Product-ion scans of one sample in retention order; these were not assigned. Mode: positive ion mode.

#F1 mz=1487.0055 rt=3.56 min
* 104.1071|0.08
* 184.0746|0.10
* 478.3307|0.03
* 496.3409|1.00
* 497.3439|0.23
* 498.3461|0.05
* 510.3546|0.02
* 599.4393|0.03
* 600.4406|0.01
* 991.6722|0.58
* 992.6741|0.28
* 993.6789|0.08
* 994.6760|0.02
* 1487.0028|0.01

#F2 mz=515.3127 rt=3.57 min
* 86.0957|0.03
* 104.1071|0.39
* 146.9825|0.22
* 164.9938|0.02
* 176.9940|0.02
* 184.0741|0.03
* 239.2402|0.01
* 240.1007|0.02
* 313.2741|0.23
* 314.2766|0.03
* 415.2207|0.04
* 459.2487|1.00
* 460.2506|0.11
* 478.3295|0.04

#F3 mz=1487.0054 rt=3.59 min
* 104.1073|0.08
* 184.0747|0.10
* 478.3285|0.04
* 496.3406|1.00
* 497.3436|0.25
* 498.3445|0.04
* 510.3536|0.02
* 599.4380|0.03
* 600.4419|0.01
* 991.6703|0.57
* 992.6753|0.27
* 993.6780|0.07
* 994.6802|0.02
* 1487.0046|0.01

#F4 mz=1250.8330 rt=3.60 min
* 104.1073|0.25
* 184.0746|0.36
* 459.2498|0.10
* 478.3260|0.05
* 496.3402|1.00
* 497.3434|0.32
* 498.3470|0.08
* 518.3212|0.60
* 519.3250|0.19
* 599.4352|0.05
* 991.6685|0.25
* 992.6749|0.13
* 1013.6549|0.19
* 1014.6563|0.11

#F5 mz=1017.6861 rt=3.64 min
* 104.1071|0.17
* 184.0746|1.00
* 185.0775|0.05
* 459.2482|0.09
* 460.2527|0.04
* 478.3266|0.03
* 496.3395|0.62
* 497.3432|0.16
* 518.3211|0.18
* 519.3253|0.08
* 520.3307|0.03
* 522.3555|0.41
* 523.3585|0.12
* 1017.6867|0.14

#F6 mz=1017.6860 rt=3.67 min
* 104.1071|0.22
* 184.0746|1.00
* 185.0770|0.06
* 459.2476|0.09
* 460.2495|0.03
* 478.3293|0.04
* 496.3391|0.71
* 497.3423|0.15
* 498.3436|0.03
* 518.3199|0.18
* 519.3240|0.10
* 522.3552|0.52
* 523.3583|0.15
* 1017.6838|0.20

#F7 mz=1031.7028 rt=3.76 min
* 104.1072|0.28
* 184.0741|0.55
* 485.2675|0.07
* 492.3461|0.07
* 496.3363|0.10
* 504.3451|0.09
* 510.3547|0.84
* 511.3567|0.16
* 518.3215|0.12
* 522.3544|1.00
* 523.3568|0.32
* 524.3699|0.10
* 544.3346|0.12
* 1031.7052|0.26

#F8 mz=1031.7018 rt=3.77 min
* 104.1068|0.39
* 184.0741|0.74
* 492.3434|0.09
* 496.3329|0.09
* 504.3432|0.09
* 510.3545|0.95
* 511.3581|0.27
* 518.3217|0.10
* 522.3546|1.00
* 523.3571|0.28
* 524.3616|0.08
* 544.3356|0.11
* 545.3370|0.07
* 1031.6993|0.34

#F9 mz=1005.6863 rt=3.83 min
* 104.1075|0.41
* 184.0741|0.67
* 185.0768|0.05
* 478.3273|0.08
* 482.3578|0.05
* 492.3448|0.07
* 496.3400|0.91
* 497.3441|0.30
* 510.3548|1.00
* 511.3594|0.23
* 522.3555|0.21
* 523.3563|0.08
* 544.3365|0.04
* 1005.6856|0.25

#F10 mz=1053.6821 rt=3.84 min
* 104.1068|0.67
* 184.0733|0.08
* 473.2667|0.25
* 474.2640|0.08
* 485.2632|0.27
* 486.2665|0.10
* 518.3221|0.14
* 522.3545|0.11
* 532.3369|0.63
* 533.3394|0.25
* 534.3419|0.08
* 544.3357|1.00
* 545.3391|0.16
* 1053.6838|0.26

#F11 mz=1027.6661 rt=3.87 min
* 104.1074|0.73
* 184.0750|0.55
* 459.2454|0.17
* 473.2651|0.19
* 485.2663|0.19
* 504.3409|0.15
* 510.3553|0.94
* 518.3218|0.44
* 522.3563|1.00
* 523.3587|0.14
* 532.3362|0.38
* 533.3362|0.13
* 544.3344|0.37
* 545.3380|0.16

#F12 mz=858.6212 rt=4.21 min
* 155.0114|0.03
* 198.0536|0.03
* 216.0629|0.05
* 310.3116|0.08
* 311.3152|0.03
* 341.3052|1.00
* 342.3084|0.29
* 421.2702|0.05
* 464.3149|0.21
* 465.3179|0.05
* 482.3223|0.51
* 483.3264|0.11
* 524.3787|0.03
* 546.3510|0.04

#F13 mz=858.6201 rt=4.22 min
* 104.1070|0.04
* 184.0765|0.04
* 198.0527|0.04
* 216.0640|0.08
* 310.3093|0.10
* 341.3052|1.00
* 342.3075|0.23
* 343.3092|0.07
* 421.2719|0.11
* 464.3116|0.22
* 465.3184|0.07
* 482.3235|0.57
* 483.3270|0.13
* 546.3521|0.05

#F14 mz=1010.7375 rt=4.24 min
* 104.1077|0.32
* 105.1089|0.05
* 184.0741|0.71
* 185.0780|0.14
* 487.2794|0.21
* 488.2805|0.06
* 506.3587|0.09
* 507.3598|0.06
* 524.3701|0.75
* 525.3727|1.00
* 526.3768|0.47
* 527.3806|0.09
* 546.3520|0.66
* 547.3563|0.18

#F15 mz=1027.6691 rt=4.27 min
* 104.1081|0.32
* 105.1095|0.03
* 184.0716|0.08
* 487.2776|0.35
* 488.2792|0.13
* 521.5078|0.03
* 524.3204|0.04
* 524.3670|0.08
* 525.3753|0.06
* 546.2275|0.04
* 546.3511|1.00
* 547.2715|0.04
* 547.3541|0.30
* 548.3583|0.07

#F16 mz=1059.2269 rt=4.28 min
* 104.1071|0.37
* 184.0743|0.31
* 487.2784|0.26
* 488.2825|0.06
* 506.3626|0.07
* 524.3710|1.00
* 525.3742|0.31
* 526.3774|0.06
* 536.3745|0.07
* 546.3519|0.67
* 547.3550|0.23
* 548.3605|0.04
* 1047.7311|0.16
* 1048.7345|0.13

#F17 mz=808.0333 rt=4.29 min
* 104.1068|0.56
* 146.9808|0.08
* 184.0745|0.24
* 198.0918|0.06
* 341.3097|0.08
* 487.2772|1.00
* 488.2806|0.25
* 489.2870|0.11
* 524.3680|0.08
* 543.8400|0.18
* 546.2688|0.08
* 546.3524|0.71
* 547.3577|0.31
* 805.0364|0.06

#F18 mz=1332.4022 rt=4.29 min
* 86.0969|0.03
* 104.1068|0.20
* 487.2784|0.18
* 488.2859|0.08
* 524.3679|0.07
* 538.3884|0.04
* 546.2394|0.04
* 546.3525|1.00
* 547.3557|0.26
* 548.3616|0.06
* 1069.5935|0.03
* 1069.7140|0.33
* 1070.7190|0.17
* 1071.7203|0.08

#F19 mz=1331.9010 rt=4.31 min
* 104.1070|0.35
* 184.0751|0.05
* 487.2812|0.18
* 488.2838|0.07
* 524.3729|0.09
* 538.3881|0.06
* 546.3516|1.00
* 547.3558|0.39
* 548.3595|0.08
* 1066.7084|0.02
* 1067.2836|0.03
* 1069.7126|0.32
* 1070.7189|0.23
* 1071.7194|0.07

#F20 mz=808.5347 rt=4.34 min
* 86.0951|0.09
* 104.1069|0.85
* 146.9821|0.20
* 184.0729|0.48
* 312.3197|0.07
* 341.3009|0.11
* 487.2786|1.00
* 488.2799|0.23
* 489.2863|0.09
* 524.3659|0.08
* 546.3507|0.97
* 547.3510|0.25
* 548.3470|0.13
* 552.5383|0.10

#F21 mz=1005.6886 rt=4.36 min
* 104.1075|0.15
* 105.1124|0.02
* 184.0739|0.36
* 185.0772|0.02
* 258.1127|0.02
* 487.2795|0.05
* 488.2815|0.02
* 506.3596|0.07
* 507.3579|0.01
* 524.3698|1.00
* 525.3743|0.30
* 526.3722|0.08
* 546.3516|0.10
* 547.3546|0.04

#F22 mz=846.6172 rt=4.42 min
* 86.0964|0.03
* 104.1068|0.29
* 105.1110|0.02
* 146.9816|0.04
* 341.3065|0.03
* 487.2795|0.67
* 488.2817|0.15
* 489.2873|0.03
* 546.3519|1.00
* 547.3550|0.27
* 548.3578|0.06
* 549.3607|0.01

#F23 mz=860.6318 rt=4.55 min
* 104.1068|0.26
* 105.1104|0.02
* 146.9804|0.04
* 336.2698|0.02
* 487.2666|0.02
* 501.2960|0.67
* 502.2231|0.02
* 502.2992|0.14
* 503.2940|0.02
* 560.2435|0.02
* 560.3664|1.00
* 561.3719|0.23
* 562.3639|0.05
* 563.3825|0.02

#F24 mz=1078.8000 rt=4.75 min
* 86.0975|0.09
* 146.9824|0.25
* 575.4970|0.07
* 597.4831|0.31
* 598.4843|0.14
* 599.4941|0.10
* 721.4791|0.46
* 722.4795|0.13
* 723.4933|0.14
* 724.4963|0.06
* 780.5519|1.00
* 781.5479|0.59
* 782.5643|0.41
* 783.5676|0.14

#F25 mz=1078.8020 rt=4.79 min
* 146.9828|0.55
* 184.0766|0.12
* 576.4961|0.13
* 597.4832|0.39
* 598.4931|0.22
* 599.4944|0.13
* 721.4783|0.38
* 722.4777|0.35
* 723.4877|0.18
* 780.4083|0.10
* 780.5489|1.00
* 781.5507|0.72
* 782.5624|0.46
* 783.5588|0.18

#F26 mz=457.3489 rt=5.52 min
* 101.0721|0.06
* 105.0710|0.08
* 116.0158|0.08
* 140.0733|0.14
* 142.0862|0.06
* 149.1409|0.08
* 177.0838|0.07
* 188.1236|0.07
* 191.1121|0.07
* 214.1026|0.07
* 227.1543|0.06
* 231.1394|0.08
* 296.2173|0.07
* 457.3486|1.00

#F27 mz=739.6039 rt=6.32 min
* 146.9822|0.65
* 164.9881|0.08
* 184.0742|0.44
* 185.0724|0.08
* 381.2962|1.00
* 382.2954|0.14
* 500.3126|0.07
* 537.4868|0.27
* 559.3514|0.10
* 559.4675|0.32
* 560.4678|0.09
* 683.4575|0.16
* 684.4692|0.15
* 737.5531|0.10

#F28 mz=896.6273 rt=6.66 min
* 264.2679|0.21
* 265.2688|0.08
* 272.2593|0.13
* 273.2630|0.16
* 282.2803|0.21
* 300.2913|0.19
* 518.4971|0.08
* 536.5032|0.19
* 537.5048|0.07
* 554.5117|1.00
* 555.5158|0.52
* 556.5161|0.12
* 572.5229|0.65
* 573.5265|0.22

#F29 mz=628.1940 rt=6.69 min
* 167.0580|0.14
* 223.0641|0.61
* 224.0652|0.14
* 225.0444|0.44
* 281.0509|0.19
* 285.0102|0.26
* 299.0621|0.63
* 300.0618|0.17
* 303.0187|0.19
* 355.0689|1.00
* 356.0712|0.25
* 357.0654|0.18
* 359.0287|0.18
* 371.1010|0.25

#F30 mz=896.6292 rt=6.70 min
* 264.2640|0.10
* 272.2591|0.12
* 282.2794|0.45
* 300.2899|0.20
* 314.2641|0.08
* 318.3037|0.07
* 536.5031|0.20
* 537.4991|0.12
* 554.4404|0.11
* 554.5127|1.00
* 555.5157|0.21
* 556.5173|0.08
* 572.5224|0.44
* 573.5266|0.30

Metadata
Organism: Mus musculus
Acquired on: impact
Sample: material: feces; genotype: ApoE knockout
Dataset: ApoE-Knockout Mice Hypoxia Antibiotics
Keywords: Fecal, Mouse, Hypoxia
